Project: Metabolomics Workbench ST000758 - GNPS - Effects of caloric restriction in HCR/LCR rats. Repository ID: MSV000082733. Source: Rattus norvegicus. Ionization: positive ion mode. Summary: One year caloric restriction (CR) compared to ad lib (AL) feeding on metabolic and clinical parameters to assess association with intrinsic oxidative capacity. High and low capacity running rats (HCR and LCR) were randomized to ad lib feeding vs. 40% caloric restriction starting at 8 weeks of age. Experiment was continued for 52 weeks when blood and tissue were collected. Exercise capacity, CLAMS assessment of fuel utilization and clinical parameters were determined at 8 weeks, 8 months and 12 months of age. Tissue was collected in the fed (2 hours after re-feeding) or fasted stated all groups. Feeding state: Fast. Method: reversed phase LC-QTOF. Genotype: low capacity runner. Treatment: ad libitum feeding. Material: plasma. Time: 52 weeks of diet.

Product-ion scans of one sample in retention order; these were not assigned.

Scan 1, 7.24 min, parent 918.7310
Peak,m/e,Abund
1,918.730,100
2,883.700,87
3,865.691,22
4,785.629,4
5,783.613,4
6,759.575,7
7,627.460,33
8,605.474,8
9,589.481,31
10,573.485,6
11,391.281,4
12,369.353,8
13,277.217,7

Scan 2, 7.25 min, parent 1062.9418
Peak,m/e,Abund
1,784.579,4
2,762.600,4
3,552.534,74
4,534.523,100
5,516.514,7
6,264.268,7

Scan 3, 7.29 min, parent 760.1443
Peak,m/e,Abund
1,579.540,4
2,369.352,6
3,185.075,4
4,184.074,100
5,125.000,3

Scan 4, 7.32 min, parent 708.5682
Peak,m/e,Abund
1,708.562,100
2,691.531,9
3,690.526,1
4,673.525,3
5,669.226,1
6,667.236,19
7,651.207,2
8,650.506,1
9,648.506,1
10,575.499,2
11,561.485,2
12,557.462,3
13,547.533,1
14,547.470,10
15,463.336,12
16,437.325,4
17,437.127,1
18,411.310,6
19,387.285,3
20,370.350,2
21,369.354,15
22,363.287,1
23,340.210,2
24,322.201,2
25,295.228,1
26,279.114,3
27,161.135,1
28,88.114,2

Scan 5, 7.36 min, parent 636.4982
Peak,m/e,Abund
1,636.497,18
2,619.517,12
3,601.506,37
4,600.511,3
5,369.352,100
6,338.277,6
7,337.271,4
8,147.117,3

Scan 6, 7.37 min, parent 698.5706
Peak,m/e,Abund
1,698.568,55
2,681.574,5
3,681.535,4
4,680.544,5
5,663.563,7
6,663.539,13
7,662.516,4
8,575.476,3
9,385.367,3
10,385.340,4
11,383.326,5
12,371.349,5
13,370.363,4
14,370.347,5
15,369.352,100
16,367.335,9
17,313.199,3
18,295.189,6
19,277.181,4
20,273.259,3
21,161.133,4
22,149.133,3

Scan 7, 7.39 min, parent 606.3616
Peak,m/e,Abund
1,604.376,8
2,550.256,28
3,494.193,18
4,493.190,5
5,438.132,7
6,418.165,5
7,362.100,8
8,361.099,7
9,344.089,11
10,343.086,13
11,336.181,74
12,335.177,56
13,298.130,13
14,297.126,16
15,280.119,87
16,279.115,100
17,272.209,40
18,271.206,29
19,244.178,7
20,243.175,7
21,241.062,11
22,224.055,20
23,223.052,39
24,216.147,11
25,215.144,15
26,214.167,5
27,213.165,6
28,159.081,6

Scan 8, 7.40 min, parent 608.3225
Peak,m/e,Abund
1,608.322,100
2,606.316,3
3,591.494,6
4,591.442,3
5,573.488,33
6,552.264,2
7,496.203,2
8,369.351,17
9,339.286,1
10,338.188,2
11,337.276,3
12,337.186,3
13,336.178,3
14,335.256,3
15,335.176,1
16,313.274,6
17,311.258,2
18,282.123,2
19,281.122,3
20,280.119,5
21,279.116,3
22,273.211,1
23,272.209,2
24,261.223,1
25,225.060,1
26,224.054,1
27,223.097,1
28,223.054,1

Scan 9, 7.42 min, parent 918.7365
Peak,m/e,Abund
1,918.734,100
2,901.703,12
3,883.697,55
4,865.687,36
5,847.676,2
6,801.623,11
7,783.612,9
8,769.594,2
9,761.592,9
10,645.465,4
11,644.459,2
12,627.460,29
13,609.446,2
14,607.479,3
15,605.478,12
16,591.492,2
17,590.487,2
18,589.482,18
19,573.488,8
20,545.385,4
21,507.403,2
22,505.352,2
23,467.372,2
24,293.211,4
25,277.216,6
26,261.221,2

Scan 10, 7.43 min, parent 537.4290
Peak,m/e,Abund
1,520.114,4
2,519.505,5
3,399.298,4
4,370.357,13
5,369.352,100
6,281.289,6
7,243.206,7
8,219.200,3
9,217.194,7
10,215.182,4
11,169.098,9
12,166.086,3
13,147.117,5
14,135.116,3
15,121.101,3
16,81.071,4

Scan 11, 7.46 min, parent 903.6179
Peak,m/e,Abund
1,886.682,13
2,886.610,7
3,885.677,13
4,885.637,13
5,868.723,8
6,868.691,7
7,850.700,100
8,843.648,21
9,816.643,26
10,799.510,100
11,743.455,18
12,742.453,13
13,688.386,11
14,686.395,8
15,632.341,19
16,581.344,6
17,578.520,9
18,577.521,8
19,576.502,6
20,564.348,25
21,525.279,7
22,362.169,18
23,346.179,18
24,307.115,8
25,305.247,13
26,219.175,52
27,217.160,11
28,184.078,9

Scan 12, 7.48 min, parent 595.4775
Peak,m/e,Abund
1,535.432,26
2,414.955,6
3,396.369,6
4,371.363,33
5,370.351,22
6,370.332,11
7,369.350,100
8,147.117,10
9,59.064,90

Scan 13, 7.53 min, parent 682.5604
Peak,m/e,Abund
1,682.560,100
2,665.551,7
3,665.462,8
4,664.625,14
5,664.542,5
6,647.530,3
7,647.518,2
8,646.603,3
9,629.523,4
10,609.407,2
11,549.486,64
12,437.323,9
13,411.310,19
14,409.294,26
15,383.278,7
16,370.351,4
17,369.354,29
18,282.277,4

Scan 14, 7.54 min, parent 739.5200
Peak,m/e,Abund
1,739.522,3
2,722.579,6
3,704.568,22
4,686.557,12
5,370.356,100
6,369.352,79
7,336.225,5
8,335.221,8
9,318.214,5
10,317.212,7
11,161.133,4

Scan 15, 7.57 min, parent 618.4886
Peak,m/e,Abund
1,618.485,100
2,600.499,3
3,397.378,2
4,371.368,5
5,369.350,42
6,288.242,6
7,287.272,2
8,273.258,2
9,250.139,16
10,243.218,3
11,232.141,1
12,232.130,1
13,219.209,2
14,205.194,2
15,185.130,2
16,175.154,2
17,161.133,2
18,161.097,2
19,149.135,2
20,147.116,3
21,135.116,1

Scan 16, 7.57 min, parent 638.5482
Peak,m/e,Abund
1,638.547,100
2,621.502,6
3,621.314,6
4,621.292,5
5,603.507,2
6,603.471,8
7,565.252,3
8,509.183,2
9,383.362,4
10,371.359,2
11,369.351,56
12,287.274,3
13,271.216,2
14,259.240,2
15,161.136,2
16,147.116,2
17,88.114,21

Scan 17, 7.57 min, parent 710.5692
Peak,m/e,Abund
1,710.569,100
2,693.551,9
3,675.551,2
4,675.528,3
5,669.242,1
6,577.512,12
7,576.515,3
8,575.504,2
9,549.487,22
10,465.350,1
11,465.323,4
12,439.306,5
13,437.307,4
14,437.286,4
15,436.313,3
16,435.308,2
17,413.314,2
18,412.318,3
19,411.309,3
20,411.275,2
21,383.331,9
22,371.360,1
23,369.350,23
24,367.337,1
25,365.321,1
26,342.220,1
27,307.189,3
28,293.213,1

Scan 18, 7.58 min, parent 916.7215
Peak,m/e,Abund
1,916.715,100
2,899.690,48
3,898.693,3
4,881.682,44
5,863.709,3
6,863.680,2
7,856.641,2
8,643.451,18
9,627.457,2
10,625.441,2
11,605.470,12
12,589.479,12
13,575.501,3
14,573.479,2
15,549.493,2
16,293.211,3
17,277.214,4

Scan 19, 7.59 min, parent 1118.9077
Peak,m/e,Abund
1,1118.904,78
2,1101.733,6
3,727.584,3
4,575.511,4
5,568.469,45
6,551.447,45
7,369.350,100
8,183.100,18
9,165.090,4

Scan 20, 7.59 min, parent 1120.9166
Peak,m/e,Abund
1,1120.908,36
2,1103.797,3
3,1085.772,3
4,730.635,4
5,730.600,5
6,730.576,5
7,730.529,11
8,570.491,7
9,569.480,18
10,568.471,39
11,553.451,6
12,552.441,5
13,551.447,49
14,371.354,8
15,370.352,25
16,369.351,100
17,184.071,4
18,183.103,19
19,165.091,3

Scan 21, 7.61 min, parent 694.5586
Peak,m/e,Abund
1,694.561,100
2,677.547,6
3,594.487,2
4,579.535,25
5,575.504,54
6,549.482,2
7,421.294,24
8,397.294,17
9,383.332,5
10,369.349,6
11,263.235,2

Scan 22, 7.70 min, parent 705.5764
Peak,m/e,Abund
1,705.569,100
2,688.583,4
3,688.555,4
4,687.560,10
5,687.523,3
6,385.348,7
7,383.335,6
8,371.353,8
9,370.353,22
10,369.353,50
11,367.340,5
12,337.265,2
13,337.231,10
14,336.229,2
15,321.227,3
16,319.228,5
17,318.215,3
18,317.213,2
19,303.239,3
20,301.211,4
21,273.254,2
22,259.205,2
23,257.237,4
24,189.171,2
25,161.132,5
26,148.118,2

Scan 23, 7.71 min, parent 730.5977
Peak,m/e,Abund
1,712.580,5
2,392.293,8
3,369.351,100
4,345.227,4
5,339.287,10
6,287.275,3

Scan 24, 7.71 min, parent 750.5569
Peak,m/e,Abund
1,750.565,100
2,733.579,1
3,733.538,2
4,732.563,1
5,715.551,1
6,715.520,1
7,577.533,1
8,575.502,13
9,479.331,2
10,477.319,8
11,453.322,5
12,451.304,1
13,435.321,1
14,383.366,3
15,381.350,1
16,369.351,17
17,367.335,1
18,365.190,1
19,347.187,1
20,329.174,1
21,313.277,1
22,287.275,1
23,243.212,1
24,184.073,1
25,88.113,6

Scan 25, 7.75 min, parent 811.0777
Peak,m/e,Abund
1,811.071,3
2,794.612,3
3,793.615,7
4,793.582,5
5,791.626,7
6,790.653,8
7,790.625,10
8,775.639,3
9,752.629,5
10,751.578,100
11,750.562,10
12,692.561,3
13,627.588,53
14,626.580,9
15,578.511,4
16,577.513,6
17,575.500,8
18,537.375,4
19,513.356,8
20,489.358,4
21,477.320,5
22,369.355,8
23,185.075,4
24,184.074,92

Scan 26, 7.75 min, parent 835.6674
Peak,m/e,Abund
1,835.663,100
2,776.589,19
3,652.599,11

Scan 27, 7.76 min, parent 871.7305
Peak,m/e,Abund
1,813.680,100
2,184.074,16

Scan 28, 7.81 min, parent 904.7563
Peak,m/e,Abund
1,869.716,22
2,851.710,100
3,613.480,4
4,595.472,11
5,575.500,3

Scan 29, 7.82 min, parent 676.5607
Peak,m/e,Abund
1,676.565,100
2,674.381,1
3,641.528,1
4,616.171,1
5,369.353,11
6,308.223,34
7,290.211,7
8,161.127,2
9,147.117,2

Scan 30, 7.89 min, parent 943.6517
Peak,m/e,Abund
1,940.703,7
2,926.712,65
3,925.710,11
4,908.704,95
5,890.695,29
6,826.528,10
7,812.514,7
8,799.510,41
9,782.518,9
10,743.445,13
11,688.406,8
12,670.468,15
13,669.470,9
14,652.461,17
15,651.460,9
16,646.475,7
17,632.495,11
18,632.327,14
19,602.519,7
20,576.508,49
21,575.504,23
22,574.489,7
23,564.347,21
24,532.210,8
25,426.165,8
26,362.174,12
27,346.178,8
28,219.175,100

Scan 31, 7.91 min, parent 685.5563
Peak,m/e,Abund
1,685.557,100
2,552.502,8
3,412.317,5
4,411.312,4
5,369.352,73
6,317.211,22
7,259.241,2
8,257.225,2
9,243.213,3
10,161.132,3
11,147.117,3

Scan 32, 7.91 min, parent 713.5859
Peak,m/e,Abund
1,696.557,17
2,696.536,12
3,678.554,8
4,678.532,5
5,552.506,16
6,551.502,7
7,524.469,11
8,468.379,10
9,467.371,5
10,440.357,4
11,440.313,4
12,411.362,51
13,370.357,100
14,369.350,76
15,368.336,8
16,367.336,9
17,345.209,45
18,328.215,5
19,327.201,21
20,313.282,4
21,310.204,10
22,309.204,6
23,243.214,6
24,203.183,5
25,176.148,4
26,175.149,6
27,162.142,4
28,161.132,5

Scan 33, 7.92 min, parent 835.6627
Peak,m/e,Abund
1,835.664,100
2,832.979,1
3,776.591,19
4,652.598,11
5,578.517,1
6,184.072,1

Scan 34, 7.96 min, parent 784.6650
Peak,m/e,Abund
1,784.655,56
2,766.653,100
3,622.613,5
4,604.600,45
5,586.594,13
6,577.524,3
7,451.306,3
8,369.352,13
9,282.280,3
10,264.269,25
11,184.073,4

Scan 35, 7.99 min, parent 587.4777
Peak,m/e,Abund
1,587.483,36
2,570.517,4
3,552.504,100
4,370.354,4
5,369.351,31
6,314.276,13
7,313.273,11

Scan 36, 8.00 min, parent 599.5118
Peak,m/e,Abund
1,599.516,100
2,398.391,5
3,397.385,2
4,369.360,5
5,231.100,28
6,59.063,20

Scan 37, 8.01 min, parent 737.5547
Peak,m/e,Abund
1,720.564,35
2,702.553,11
3,604.540,4
4,464.341,3
5,438.330,4
6,370.355,100
7,369.352,78
8,369.210,9
9,352.221,16
10,351.217,23
11,334.210,6
12,333.205,10
13,316.198,5
14,315.195,6
15,243.211,3
16,161.132,4
17,147.118,4

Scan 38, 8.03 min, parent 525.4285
Peak,m/e,Abund
1,508.550,7
2,508.505,63
3,385.354,24
4,369.352,100
5,287.278,5
6,277.298,15
7,184.073,25
8,141.128,15

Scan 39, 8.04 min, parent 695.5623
Peak,m/e,Abund
1,695.566,100
2,678.598,2
3,678.560,2
4,661.595,2
5,660.572,2
6,660.545,3
7,633.467,3
8,580.533,53
9,422.294,2
10,371.351,3
11,370.356,16
12,369.350,27
13,327.226,4

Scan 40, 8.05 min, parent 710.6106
Peak,m/e,Abund
1,577.520,100
2,551.504,5
3,437.326,50
4,411.311,31
5,369.354,15

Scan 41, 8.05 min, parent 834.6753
Peak,m/e,Abund
1,834.684,100
2,817.643,2
3,816.674,1
4,816.637,2
5,799.632,3
6,799.576,1
7,781.639,1
8,776.666,1
9,776.628,1
10,775.551,1
11,774.601,1
12,774.578,1
13,757.365,1
14,605.535,1
15,603.534,3
16,577.518,7
17,561.407,2
18,543.400,1
19,535.398,2
20,534.388,3
21,517.401,3
22,517.383,1
23,451.351,1
24,369.357,7
25,265.257,1
26,185.078,1
27,184.073,13
28,88.112,1

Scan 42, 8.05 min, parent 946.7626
Peak,m/e,Abund
1,946.756,100
2,929.726,4
3,911.732,26
4,893.726,19
5,875.702,3
6,869.696,1
7,811.662,3
8,773.632,4
9,771.607,2
10,655.490,3
11,649.464,2
12,647.486,3
13,645.472,2
14,637.477,1
15,631.494,3
16,629.474,8
17,619.529,2
18,611.461,2
19,603.529,5
20,601.523,7
21,601.493,2
22,579.528,2
23,577.514,6
24,576.511,3
25,575.500,6
26,551.502,1
27,491.364,2
28,293.209,2

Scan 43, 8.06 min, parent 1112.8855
Peak,m/e,Abund
1,1112.897,25
2,1095.812,5
3,1095.653,5
4,722.602,56
5,721.591,9
6,720.593,4
7,705.561,4
8,703.567,3
9,687.565,47
10,686.587,3
11,686.564,5
12,685.543,3
13,669.564,34
14,587.485,6
15,575.501,3
16,537.434,8
17,370.354,10
18,369.351,100
19,367.332,4
20,319.226,7
21,317.215,9
22,301.217,9

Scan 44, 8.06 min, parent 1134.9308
Peak,m/e,Abund
1,1134.921,24
2,1117.770,5
3,745.574,8
4,744.559,100
5,743.554,69
6,742.531,4
7,594.583,4
8,594.488,25
9,577.464,27
10,558.508,10
11,558.486,7
12,551.501,5
13,369.352,84
14,209.117,8

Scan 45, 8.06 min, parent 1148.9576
Peak,m/e,Abund
1,1130.864,9
2,1114.287,42
3,758.555,6
4,758.521,8
5,744.199,6
6,608.503,32
7,591.515,6
8,591.476,100
9,579.532,7
10,448.123,10
11,447.114,11
12,446.113,7
13,445.119,8
14,431.091,17
15,430.090,16
16,429.091,16
17,374.101,9
18,373.097,22
19,372.099,20
20,371.102,36
21,369.351,95
22,358.069,9
23,357.069,15
24,356.071,17
25,355.068,23
26,281.054,9
27,223.133,26
28,223.067,6

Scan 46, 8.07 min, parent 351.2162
Peak,m/e,Abund
1,351.214,99
2,334.304,24
3,333.203,100
4,315.198,8
5,149.094,27
6,149.028,21
7,128.065,15
8,112.075,5

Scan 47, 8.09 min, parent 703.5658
Peak,m/e,Abund
1,703.563,100
2,686.552,8
3,685.554,12
4,383.330,6
5,370.354,9
6,369.351,78
7,335.221,12
8,317.212,12
9,184.072,3
10,161.133,3
11,147.117,2

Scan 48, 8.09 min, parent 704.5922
Peak,m/e,Abund
1,687.576,6
2,687.555,4
3,686.558,12
4,384.331,3
5,383.334,3
6,370.355,43
7,369.350,100
8,336.224,5
9,335.221,7
10,318.216,5
11,317.209,7
12,161.133,4
13,147.116,3

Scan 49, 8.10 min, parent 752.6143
Peak,m/e,Abund
1,735.593,4
2,735.551,4
3,717.575,9
4,717.539,5
5,699.543,4
6,685.543,5
7,577.516,73
8,479.336,51
9,453.320,27
10,383.366,20
11,370.354,5
12,369.352,100
13,367.336,5
14,349.199,4
15,331.194,4
16,317.211,4
17,161.133,4

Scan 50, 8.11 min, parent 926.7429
Peak,m/e,Abund
1,926.735,100
2,909.707,15
3,908.727,1
4,908.703,1
5,891.701,23
6,873.694,9
7,868.682,1
8,793.640,2
9,791.619,1
10,767.577,2
11,637.481,1
12,635.461,4
13,627.460,3
14,615.494,5
15,613.481,2
16,611.467,4
17,599.500,1
18,597.484,4
19,591.503,1
20,589.480,4
21,587.464,2
22,577.523,1
23,575.501,7
24,549.488,2
25,487.339,1
26,369.347,2
27,313.273,1
28,277.214,2

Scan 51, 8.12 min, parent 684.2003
Peak,m/e,Abund
1,684.200,100
2,681.998,1
3,489.058,1
4,475.002,1
5,429.088,28
6,400.982,2
7,370.351,1
8,359.028,3
9,355.069,10
10,341.017,16
11,324.986,1
12,299.062,1
13,295.099,1
14,281.050,3
15,267.001,2
16,225.043,1
17,221.085,5
18,207.033,1
19,147.066,1
